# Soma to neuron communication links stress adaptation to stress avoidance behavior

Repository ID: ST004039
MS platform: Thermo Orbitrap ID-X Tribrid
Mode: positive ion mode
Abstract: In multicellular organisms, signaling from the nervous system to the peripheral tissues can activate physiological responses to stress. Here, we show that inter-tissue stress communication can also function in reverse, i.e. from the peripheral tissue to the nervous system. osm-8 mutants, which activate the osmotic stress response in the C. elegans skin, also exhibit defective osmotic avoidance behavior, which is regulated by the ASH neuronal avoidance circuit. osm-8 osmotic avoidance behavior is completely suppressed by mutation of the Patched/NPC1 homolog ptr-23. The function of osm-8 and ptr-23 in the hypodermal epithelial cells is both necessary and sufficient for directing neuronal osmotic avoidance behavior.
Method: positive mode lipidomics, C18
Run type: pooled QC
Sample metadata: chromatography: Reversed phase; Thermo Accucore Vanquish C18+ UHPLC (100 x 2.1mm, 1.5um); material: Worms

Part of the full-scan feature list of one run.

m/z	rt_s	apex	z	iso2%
760.6214	936	1.1e6	1	13
796.5848	938	1.3e6	1	-
766.5742	938	6.2e5	1	-
836.6135	938	4.3e5	-	-
774.6007	938	3.7e5	1	-
700.5513	938	2.2e5	-	-
747.6010	939	1.5e6	1	10
768.5903	939	6.9e5	1	-
610.5405	939	5.1e5	1	-
708.5116	939	4.0e5	-	-
688.5873	939	3.0e5	-	-
348.2381	939	2.6e5	-	-
634.5405	939	1.7e5	-	-
450.3061	939	1.6e5	-	-
660.5562	941	1.4e6	1	-
756.5897	941	7.3e5	1	-
406.2435	941	4.9e5	1	-
352.2330	941	2.8e5	-	-
332.2068	941	2.7e5	-	-
665.5115	941	2.4e5	-	-
320.2067	941	2.4e5	-	-
522.3273	941	1.6e5	-	-
677.5113	942	1.0e6	1	-
798.6369	942	8.8e5	1	17
700.5875	942	8.7e5	1	-
362.2173	942	7.0e5	-	-
478.3891	942	5.6e5	1	-
750.5584	942	4.5e5	1	-
744.5907	942	2.7e5	-	-
288.1806	942	1.8e5	-	-
290.1962	942	1.8e5	-	-
492.4046	942	1.7e5	-	-
852.6472	944	6.8e5	1	-
698.5716	944	1.6e5	-	-
792.6118	944	1.4e5	1	-
752.5560	945	1.2e6	1	-
697.3654	945	8.3e5	1	-
764.5815	945	6.5e5	1	-
817.6789	945	4.4e5	1	-
969.7114	945	4.3e5	1	21
831.6946	945	2.7e5	1	-
761.6527	947	1.2e6	1	13
494.4932	947	2.6e5	-	-
1476.1367	948	1.7e6	1	48
596.5612	948	1.0e6	1	-
808.5848	948	8.8e5	1	-
578.5506	948	6.3e5	1	-
720.5539	948	5.3e5	1	-
791.6275	948	3.0e5	1	28
619.5456	948	2.1e5	-	-
686.5928	948	2.1e5	1	-
664.6028	948	2.0e5	-	-
623.5248	948	2.0e5	-	-
833.6741	948	1.7e5	-	-
847.6897	948	1.5e5	-	-
1492.1304	950	8.9e5	1	44
1463.1230	950	5.6e5	-	-
768.5510	950	5.2e5	1	-
826.6316	950	3.6e5	1	-
804.6384	950	3.4e5	-	-
1446.1261	950	3.3e5	1	-
738.5405	950	2.7e5	1	-
1484.1421	950	1.5e5	1	63
1488.1360	950	1.5e5	1	-
1438.1204	950	1.4e5	-	-
658.5615	951	3.0e5	1	-
834.6693	951	3.0e5	1	-
798.5989	951	2.3e5	1	-
1472.1368	951	1.8e5	1	-
784.5850	953	5.8e5	1	-
844.6893	953	3.5e5	1	-
776.5561	953	2.7e5	1	-
860.6842	953	1.9e5	-	-
791.6635	954	8.4e5	1	14
648.5562	954	5.7e5	1	13
836.6133	956	1.3e6	1	14
831.7064	956	8.9e5	-	-
760.6212	956	8.4e5	1	-
773.6897	956	5.4e5	-	-
773.6061	956	5.1e5	1	-
1489.2043	956	3.2e5	1	50
628.5875	957	1.3e6	1	-
610.5405	957	4.6e5	-	-
664.5875	959	3.8e5	1	-
829.6510	959	3.6e5	-	-
852.6471	959	3.4e5	1	-
700.6447	959	2.0e5	-	-
742.6557	961	1.6e6	1	-
766.5734	961	8.5e5	1	-
755.6505	961	5.0e5	-	-
806.6824	961	4.5e5	1	-
641.5115	961	3.0e5	1	-
740.6398	961	2.4e5	-	-
764.5816	962	6.4e5	1	-
796.5852	962	5.8e5	1	-
556.5663	962	4.6e5	-	-
670.6342	962	3.4e5	-	-
464.3733	962	1.5e5	-	-
511.5083	964	1.4e6	1	-
835.6895	964	1.1e6	1	14
598.5404	964	5.1e5	1	-
433.4766	964	3.3e5	-	-
792.6128	964	2.8e5	1	-
774.5939	964	2.5e5	-	-
761.6531	964	2.0e5	1	-
808.6268	965	8.0e5	1	-
525.5604	965	4.6e5	-	-
684.6136	965	3.4e5	-	-
672.6503	965	3.1e5	-	-
759.6372	965	2.2e5	-	-
448.2541	965	1.6e5	-	-
691.5845	967	1.4e6	1	10
831.7030	967	1.2e6	1	13
712.6449	967	1.1e6	1	-
756.7074	967	8.7e5	1	-
497.5292	967	6.0e5	1	-
461.5081	967	4.0e5	-	-
770.7229	967	3.4e5	-	-
624.5927	967	2.2e5	-	-
728.6762	967	1.6e5	-	-
776.6160	968	1.2e6	1	17
825.6450	968	4.3e5	1	19
1142.6454	968	2.8e5	1	52
738.5406	970	3.5e5	1	-
1434.1240	970	2.7e5	-	-
812.6535	970	2.3e5	1	-
772.6657	970	2.3e5	-	-
1171.6787	970	1.7e5	-	-
778.5719	971	1.8e5	-	-
494.2959	971	1.7e5	-	-
610.5405	973	1.5e6	1	-
686.5718	973	8.1e5	1	-
840.6475	973	7.6e5	1	15
341.3048	973	4.4e5	-	-
615.4969	973	3.9e5	-	-
681.4845	973	3.5e5	1	-
643.5297	973	3.5e5	-	-
701.5827	973	2.7e5	-	-
638.5721	973	2.5e5	-	-
325.2736	973	2.2e5	-	-
374.2173	973	2.2e5	-	-
741.5543	974	1.2e6	-	-
784.5851	974	4.6e5	1	-
743.5527	974	3.5e5	1	-
436.2540	974	2.7e5	-	-
450.2697	974	1.9e5	-	-
452.2490	974	1.7e5	-	-
450.3061	974	1.7e5	-	-
480.2802	974	1.5e5	-	-
672.6503	976	3.7e5	-	-
794.5667	976	2.6e5	1	-
352.2330	976	2.5e5	-	-
462.3061	976	2.4e5	1	-
507.5499	976	2.3e5	-	-
658.5619	976	1.8e5	-	-
764.5558	976	1.6e5	-	-
818.6711	977	1.1e6	1	-
761.5883	977	7.3e5	-	-
704.5591	979	7.7e5	-	-
966.7717	979	4.6e5	-	-
800.6528	979	3.8e5	1	-
768.5906	979	2.8e5	1	-
857.6711	979	2.4e5	1	-
724.4886	980	1.5e6	1	-
633.6157	980	9.3e5	1	-
790.6316	980	5.4e5	1	-
852.6480	980	3.8e5	1	-
690.6035	980	3.4e5	1	-
604.5783	980	3.3e5	-	-
299.2578	980	2.6e5	-	-
575.5032	980	2.2e5	-	-
570.5463	980	1.5e5	-	-
674.5716	982	1.2e6	1	-
1488.1729	982	1.1e6	1	45
766.5718	982	8.9e5	1	-
810.6006	982	4.9e5	1	-
844.6456	982	2.7e5	-	-
850.6294	982	2.3e5	1	-
667.5277	982	2.0e5	-	-
702.6027	982	1.8e5	-	-
886.7001	982	1.8e5	-	-
845.7108	982	1.6e5	-	-
1462.1572	983	1.2e6	1	41
860.6845	983	5.1e5	1	-
796.6188	983	3.2e5	1	-
740.5564	985	7.1e5	1	-
1436.1415	985	5.4e5	1	-
824.6126	985	4.4e5	1	-
761.6162	985	3.0e5	1	-
740.5822	986	1.3e6	1	-
787.6684	986	1.2e6	1	-
768.6131	986	6.4e5	-	-
648.5563	989	1.8e5	-	-
726.6242	991	1.2e6	1	-
683.5819	991	1.2e6	1	-
822.6005	991	1.2e6	1	-
511.5084	991	1.0e6	-	-
784.7023	991	1.0e6	1	-
770.6517	991	5.5e5	1	-
756.6708	991	5.3e5	-	-
